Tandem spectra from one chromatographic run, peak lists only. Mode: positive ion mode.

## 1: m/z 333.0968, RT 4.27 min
# ProductMz,rel_int
217.087,100
245.082,40
135.045,24
230.058,23
185.060,21
291.087,16
218.090,10
187.076,7
273.076,7
246.085,4
231.063,4
63.975,3
175.076,3
189.092,3

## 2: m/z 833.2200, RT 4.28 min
# ProductMz,rel_int
803.143,100
818.165,96
788.114,39
775.146,37
819.171,31
413.082,24
804.144,21
817.158,21
412.078,20
427.101,16
757.127,15
398.057,14
773.110,14
428.104,14

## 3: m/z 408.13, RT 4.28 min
# ProductMz,rel_int
377.078,100
374.091,50
349.083,46
392.101,42
378.080,30
391.094,27
408.128,24
361.083,19
359.068,18
375.094,16
346.096,15
376.074,12
345.051,12
350.086,12

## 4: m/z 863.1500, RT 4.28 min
# ProductMz,rel_int
790.085,100
833.102,71
805.105,54
762.088,47
776.108,45
777.110,44
818.081,42
848.125,37
832.096,35
804.101,33
791.089,30
748.112,28
63.886,26
749.117,23

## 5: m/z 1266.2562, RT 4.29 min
# ProductMz,rel_int
832.097,100
847.120,96
804.101,81
776.107,73
848.125,55
833.101,43
862.143,40
748.111,30
805.106,30
791.130,26
819.123,25
817.076,23
790.084,23
789.079,22

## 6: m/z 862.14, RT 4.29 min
# ProductMz,rel_int
776.107,100
790.085,84
804.101,74
832.097,62
748.110,57
833.104,55
805.108,43
761.083,39
777.111,38
762.088,34
848.129,34
847.119,33
789.079,32
818.079,31

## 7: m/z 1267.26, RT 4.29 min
# ProductMz,rel_int
848.125,100
833.101,87
832.096,77
847.119,67
804.101,61
805.106,58
776.106,56
790.084,48
777.109,43
818.081,31
862.142,26
748.111,25
849.128,23
791.122,23

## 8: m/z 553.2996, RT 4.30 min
# ProductMz,rel_int
553.300,100
331.101,13
443.227,9
185.043,7
391.247,6
387.165,5
345.118,4
201.038,3
259.079,3
275.075,2
444.232,2
535.293,1
373.148,1
184.035,1

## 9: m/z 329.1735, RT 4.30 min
# ProductMz,rel_int
329.174,100
314.044,34
286.048,33
301.072,30
258.053,19
273.078,9
315.049,8
287.051,6
120.890,5

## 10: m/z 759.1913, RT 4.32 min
# ProductMz,rel_int
355.079,100
327.084,20
184.074,14
356.081,5
234.795,2

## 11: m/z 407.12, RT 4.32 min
# ProductMz,rel_int
376.074,100
373.087,54
348.079,48
391.097,41
377.076,37
390.090,26
407.124,25
360.079,19
374.090,18
345.092,16
358.064,16
349.082,14
392.100,14
344.048,12

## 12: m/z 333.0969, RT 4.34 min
# ProductMz,rel_int
217.086,100
245.081,34
135.044,23
185.060,21
230.057,21
291.086,15
218.089,9
273.075,7
187.075,7
246.084,4
174.068,4
231.063,3
258.052,3
175.076,2

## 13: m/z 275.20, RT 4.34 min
# ProductMz,rel_int
275.200,100
147.117,91
133.101,78
119.086,77
105.070,73
91.055,41
159.117,36
145.101,35
161.132,31
81.070,30
93.070,29
95.086,28
107.086,27
69.071,26

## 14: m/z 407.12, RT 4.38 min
# ProductMz,rel_int
376.074,100
373.087,53
348.079,45
391.096,38
377.076,34
407.123,26
390.090,23
360.079,22
374.090,18
358.063,14
349.081,13
392.100,12
345.092,12
330.069,11

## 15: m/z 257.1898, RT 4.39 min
# ProductMz,rel_int
121.101,100
257.190,50
199.148,39
173.132,26
157.101,21
145.101,19
135.080,18
159.117,16
119.086,15
143.085,15
107.086,14
239.179,14
213.164,13
171.117,13

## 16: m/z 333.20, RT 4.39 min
# ProductMz,rel_int
217.086,100
245.081,39
135.044,25
185.059,22
230.057,21
291.086,16
218.089,11
187.075,8
273.076,7
246.084,4
231.063,4
175.075,3
189.091,3
174.067,3

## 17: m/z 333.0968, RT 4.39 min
# ProductMz,rel_int
217.086,100
245.081,39
135.044,24
230.057,22
185.060,22
291.086,16
218.089,9
187.075,8
273.076,7
246.085,4
231.062,4
174.067,3
189.090,3
186.064,2

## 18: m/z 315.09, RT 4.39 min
# ProductMz,rel_int
300.063,100
315.086,58
301.066,13
299.055,2

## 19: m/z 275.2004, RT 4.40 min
# ProductMz,rel_int
173.132,100
133.101,94
147.117,80
119.086,79
275.200,77
105.070,74
159.117,69
95.086,64
107.086,59
93.070,56
121.101,51
131.086,48
81.070,43
145.101,43

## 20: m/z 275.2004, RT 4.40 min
# ProductMz,rel_int
173.132,100
275.200,84
133.101,83
119.086,67
147.117,67
159.117,63
105.070,61
95.086,51
107.086,48
145.101,48
121.101,44
131.085,41
157.101,38
93.070,34

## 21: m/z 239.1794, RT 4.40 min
# ProductMz,rel_int
239.179,100
183.117,59
197.132,53
169.101,33
119.086,23
133.101,17
211.148,16
224.156,16
69.070,14
157.101,14
95.086,13
145.101,13
171.116,11
210.140,11

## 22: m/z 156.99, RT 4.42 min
# ProductMz,rel_int
115.964,100
125.002,83
106.992,50
74.938,29
97.008,25
133.974,21
92.948,10
78.997,9
126.955,5
110.071,4
142.078,3
113.964,3
72.938,3
53.940,2

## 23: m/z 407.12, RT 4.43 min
# ProductMz,rel_int
376.074,100
373.087,54
348.079,48
377.076,38
391.097,37
390.090,26
407.123,25
360.079,23
358.064,18
374.089,16
212.118,15
392.100,13
344.048,12
345.092,11

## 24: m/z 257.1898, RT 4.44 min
# ProductMz,rel_int
121.101,100
257.190,71
199.148,46
145.101,43
173.132,43
159.117,36
157.101,35
171.116,25
131.086,23
143.085,22
95.086,22
119.085,20
135.081,18
213.163,18

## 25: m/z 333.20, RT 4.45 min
# ProductMz,rel_int
217.086,100
245.080,36
230.057,23
135.044,21
185.059,20
291.086,15
218.089,11
187.075,7
273.075,7
246.084,6
333.203,6
175.075,4
231.063,3
174.068,3

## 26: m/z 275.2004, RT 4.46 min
# ProductMz,rel_int
275.200,100
147.117,95
133.101,89
105.070,83
119.086,81
91.055,44
159.117,34
81.070,30
145.101,29
95.086,27
107.086,26
131.085,24
161.132,24
93.070,22

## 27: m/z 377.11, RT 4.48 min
# ProductMz,rel_int
346.063,100
347.066,41
361.086,29
377.112,16
343.076,12
345.060,11
360.080,11
362.089,11
328.053,8
318.068,8
344.079,5
342.070,5
312.059,4
348.068,3

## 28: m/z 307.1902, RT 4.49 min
# ProductMz,rel_int
111.044,100
83.050,68
57.034,20
81.070,14
93.070,13
55.055,12
95.086,11
119.086,11
147.081,11
67.055,10
105.070,10
131.085,10
109.065,10
177.127,9

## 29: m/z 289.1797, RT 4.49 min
# ProductMz,rel_int
289.179,100
57.034,85
147.080,72
81.070,66
111.044,60
161.096,55
67.055,53
107.049,51
159.080,50
91.055,48
119.086,48
93.070,48
109.065,47
83.050,47

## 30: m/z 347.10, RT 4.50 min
# ProductMz,rel_int
313.066,100
331.075,100
330.069,92
347.102,50
282.048,44
288.058,38
316.053,36
314.069,35
332.078,32
312.061,14
285.071,13
283.050,13
317.055,12
289.060,10

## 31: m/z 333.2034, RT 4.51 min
# ProductMz,rel_int
217.086,100
245.081,34
333.204,32
301.178,30
230.057,22
135.044,18
185.060,18
63.916,17
63.912,15
291.087,14
218.089,10
273.076,4
187.075,4
246.084,3

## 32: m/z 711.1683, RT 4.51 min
# ProductMz,rel_int
367.079,100
352.055,84
279.105,43
681.106,31
337.032,20
625.116,19
349.145,18
653.112,16
368.083,16
367.155,6
353.058,5
345.098,5
348.138,5
277.089,4

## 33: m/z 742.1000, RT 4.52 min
# ProductMz,rel_int
656.061,100
712.051,67
684.057,66
713.058,51
628.067,51
727.075,46
685.063,40
670.040,34
728.081,34
657.065,29
671.086,27
699.080,25
641.037,22
642.045,20

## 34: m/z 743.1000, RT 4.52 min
# ProductMz,rel_int
713.058,100
685.063,73
656.062,60
670.041,54
728.081,51
657.066,47
712.052,42
684.057,39
628.067,36
642.045,32
727.073,24
698.034,24
714.061,19
629.069,18

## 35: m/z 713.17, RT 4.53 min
# ProductMz,rel_int
698.120,100
655.103,34
683.103,32
699.132,19
697.110,11
239.057,8
367.079,5
185.010,5
281.105,4
189.005,4
352.054,4
203.022,3
656.101,3
670.121,3

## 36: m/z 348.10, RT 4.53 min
# ProductMz,rel_int
314.068,100
331.071,99
332.078,97
283.050,40
317.055,39
289.060,34
348.105,32
315.072,24
333.081,20
313.064,17
286.073,12
282.047,9
288.058,9
318.058,8

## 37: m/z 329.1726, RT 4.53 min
# ProductMz,rel_int
287.055,100
312.063,55
284.067,42
329.172,36
281.044,34
201.055,30
283.060,30
253.049,30
315.050,26
301.071,21
311.054,13
255.065,13
313.069,11
269.046,11

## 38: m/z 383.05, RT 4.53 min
# ProductMz,rel_int
345.098,100
109.102,63
67.055,59
329.065,40
330.073,16
312.063,13
345.137,12
315.049,11
301.070,9
52.012,9
89.936,8

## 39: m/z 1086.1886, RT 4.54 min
# ProductMz,rel_int
727.075,100
712.052,61
656.062,46
684.057,45
742.098,43
728.080,35
699.080,31
671.085,24
713.056,22
726.070,14
628.066,13
685.061,13
743.101,11
657.066,10

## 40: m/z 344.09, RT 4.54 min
# ProductMz,rel_int
312.063,100
330.073,87
329.065,86
281.044,46
315.050,40
287.055,35
284.068,12
311.055,7
313.070,4
300.063,3
253.049,3
135.044,2
299.056,2

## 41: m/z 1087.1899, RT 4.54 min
# ProductMz,rel_int
728.080,100
727.075,96
713.057,63
712.052,59
656.062,46
684.057,44
685.061,39
742.098,38
657.065,29
699.081,27
743.102,27
671.086,25
729.083,19
700.084,17

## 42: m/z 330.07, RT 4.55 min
# ProductMz,rel_int
287.055,100
312.063,52
284.068,38
330.070,31
253.050,30
281.044,28
315.049,28
201.055,18
301.070,18
283.060,15
269.044,14
313.068,14
288.058,11
256.073,10

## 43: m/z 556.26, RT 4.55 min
# ProductMz,rel_int
301.141,100
302.145,41
215.105,18
277.105,4
216.107,3
230.192,3

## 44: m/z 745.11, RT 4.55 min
# ProductMz,rel_int
715.060,100
417.982,99
687.067,56
714.062,40
659.071,37
686.066,35
644.047,35
672.042,26
700.034,25
729.086,24
374.964,24
716.060,23
658.068,22
404.006,21

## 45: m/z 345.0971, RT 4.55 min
# ProductMz,rel_int
345.095,100
312.061,72
330.071,66
329.064,60
281.043,34
287.054,29
315.049,27
313.066,13
284.067,9
331.076,6
311.053,5
282.047,4
316.050,3
300.060,2

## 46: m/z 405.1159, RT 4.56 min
# ProductMz,rel_int
375.070,100
405.117,62
372.082,49
347.075,42
390.093,36
359.074,24
389.085,24
357.059,18
376.073,13
344.087,12
329.064,12
343.043,9
341.065,8
373.088,7

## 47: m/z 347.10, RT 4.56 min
# ProductMz,rel_int
313.066,100
331.075,97
330.069,90
347.102,51
282.047,44
316.053,40
288.058,39
314.069,34
332.078,31
312.060,15
283.050,14
285.071,13
317.055,13
289.060,9

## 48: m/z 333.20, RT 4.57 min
# ProductMz,rel_int
217.086,100
333.202,89
63.953,60
245.081,30
135.044,24
185.060,19
230.057,16
113.964,7
291.086,7
209.116,6
261.148,5
282.157,5
233.113,5
187.075,5

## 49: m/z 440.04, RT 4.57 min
# ProductMz,rel_int
417.027,100
415.982,41
420.013,33
431.006,32
435.037,30
418.030,17
402.002,13
399.015,9
427.013,8
400.997,7
436.039,5
421.016,5
432.007,5
387.986,4

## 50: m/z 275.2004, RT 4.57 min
# ProductMz,rel_int
133.101,100
275.200,85
105.070,77
119.086,72
147.117,72
91.055,42
81.070,31
107.086,27
145.101,27
93.070,26
95.086,26
131.085,24
67.055,24
159.117,24

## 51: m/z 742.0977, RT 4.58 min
# ProductMz,rel_int
656.060,100
712.050,63
684.054,57
727.074,45
628.067,41
713.056,34
685.062,30
671.084,27
699.081,27
657.065,25
641.036,17
728.081,17
670.035,15
669.030,14

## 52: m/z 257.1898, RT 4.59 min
# ProductMz,rel_int
121.101,100
257.190,46
199.148,36
135.080,19
145.101,19
173.132,17
157.101,16
119.086,15
143.086,15
159.117,14
109.101,12
131.086,11
107.086,11
213.164,11

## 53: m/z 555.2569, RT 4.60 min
# ProductMz,rel_int
301.140,100
215.104,62
207.138,16
420.422,11

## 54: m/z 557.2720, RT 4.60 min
# ProductMz,rel_int
303.156,100
207.138,67
273.146,23
557.270,15
304.160,13
97.026,11
189.127,9
215.104,8
208.141,6
285.145,5
527.259,5
231.135,5
377.192,5

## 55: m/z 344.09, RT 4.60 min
# ProductMz,rel_int
312.063,100
330.073,88
329.065,86
281.044,45
315.050,39
287.055,34
284.068,11
311.055,7
313.070,4
300.063,3
253.049,3
283.059,3
301.070,2
135.044,2

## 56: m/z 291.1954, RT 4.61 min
# ProductMz,rel_int
135.080,100
109.065,52
57.034,19
107.086,18
131.086,15
81.070,13
79.055,12
93.070,12
217.158,10
149.096,10
55.019,10
91.055,10
67.055,10
105.070,10

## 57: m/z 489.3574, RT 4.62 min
# ProductMz,rel_int
121.101,100
107.086,93
95.086,73
109.101,67
147.116,65
119.086,65
81.070,64
133.101,63
135.117,60
159.116,58
173.132,49
161.132,46
145.101,44
123.117,44

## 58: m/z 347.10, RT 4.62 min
# ProductMz,rel_int
331.075,100
313.066,99
330.069,86
347.102,50
282.048,44
288.058,37
316.053,36
314.069,35
332.078,31
283.050,14
312.061,14
285.071,13
317.055,12
289.060,11

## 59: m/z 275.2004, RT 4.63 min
# ProductMz,rel_int
133.101,100
119.086,84
275.200,80
147.117,74
105.070,71
91.055,45
81.070,39
95.086,29
159.117,29
93.070,28
145.101,28
107.086,24
131.086,23
69.070,23

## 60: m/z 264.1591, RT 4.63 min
# ProductMz,rel_int
166.050,100
123.044,100
149.023,22
95.049,20
57.071,17
264.159,14
111.044,12
167.053,7
124.048,5
93.034,4
95.086,2

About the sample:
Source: Euphorbiaceae
Instrument: Q-Exactive Plus
Preparation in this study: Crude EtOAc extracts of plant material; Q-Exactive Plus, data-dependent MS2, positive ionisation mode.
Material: plant crude extract
Setting: New Caledonia
Extract: ethyl acetate
Method: Q-Exactive Plus, ddMS2, positive mode
Dataset: New Caledonian Euphorbiaceae part1
Tags: euphorbiaceae, new-caledonia
